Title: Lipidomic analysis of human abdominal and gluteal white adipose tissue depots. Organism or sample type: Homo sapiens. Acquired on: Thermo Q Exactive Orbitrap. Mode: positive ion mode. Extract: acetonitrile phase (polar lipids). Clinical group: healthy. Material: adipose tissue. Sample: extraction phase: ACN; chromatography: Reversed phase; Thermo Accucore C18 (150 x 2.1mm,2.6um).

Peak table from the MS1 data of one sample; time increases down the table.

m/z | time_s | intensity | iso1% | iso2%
278.894 | 574 | 6.4e4 | - | -
834.527 | 577 | 5.4e5 | 50 | -
856.509 | 577 | 2.9e5 | - | -
302.145 | 577 | 1.2e5 | - | -
351.244 | 577 | 1.0e5 | - | -
299.062 | 577 | 8.9e4 | - | -
492.885 | 577 | 7.5e4 | - | -
270.978 | 579 | 1.1e5 | - | -
372.137 | 582 | 1.0e5 | - | -
370.129 | 585 | 7.9e4 | - | -
783.514 | 588 | 5.7e5 | - | -
889.529 | 588 | 4.3e5 | 39 | -
792.551 | 588 | 4.3e5 | - | -
732.502 | 588 | 4.2e5 | - | -
839.515 | 588 | 4.1e5 | - | -
898.554 | 588 | 3.9e5 | - | -
778.574 | 588 | 3.7e5 | - | -
854.489 | 588 | 3.5e5 | 54 | -
755.038 | 588 | 3.3e5 | - | -
814.575 | 588 | 3.1e5 | - | -
774.543 | 588 | 2.6e5 | - | -
739.597 | 588 | 2.5e5 | - | -
929.519 | 588 | 2.4e5 | - | -
828.615 | 588 | 2.4e5 | - | -
846.542 | 588 | 2.2e5 | - | -
603.535 | 588 | 2.1e5 | - | -
526.363 | 588 | 1.3e5 | - | -
371.327 | 588 | 9.8e4 | - | -
521.658 | 588 | 9.0e4 | - | -
861.532 | 590 | 5.1e5 | - | -
744.495 | 590 | 4.4e5 | 44 | -
782.630 | 590 | 4.0e5 | 52 | -
532.471 | 590 | 3.0e5 | - | -
955.758 | 590 | 2.2e5 | 51 | -
940.526 | 590 | 2.2e5 | - | -
856.581 | 590 | 2.1e5 | - | -
812.494 | 590 | 1.7e5 | - | -
845.507 | 590 | 1.5e5 | - | -
682.600 | 590 | 1.3e5 | - | -
818.565 | 590 | 1.2e5 | - | -
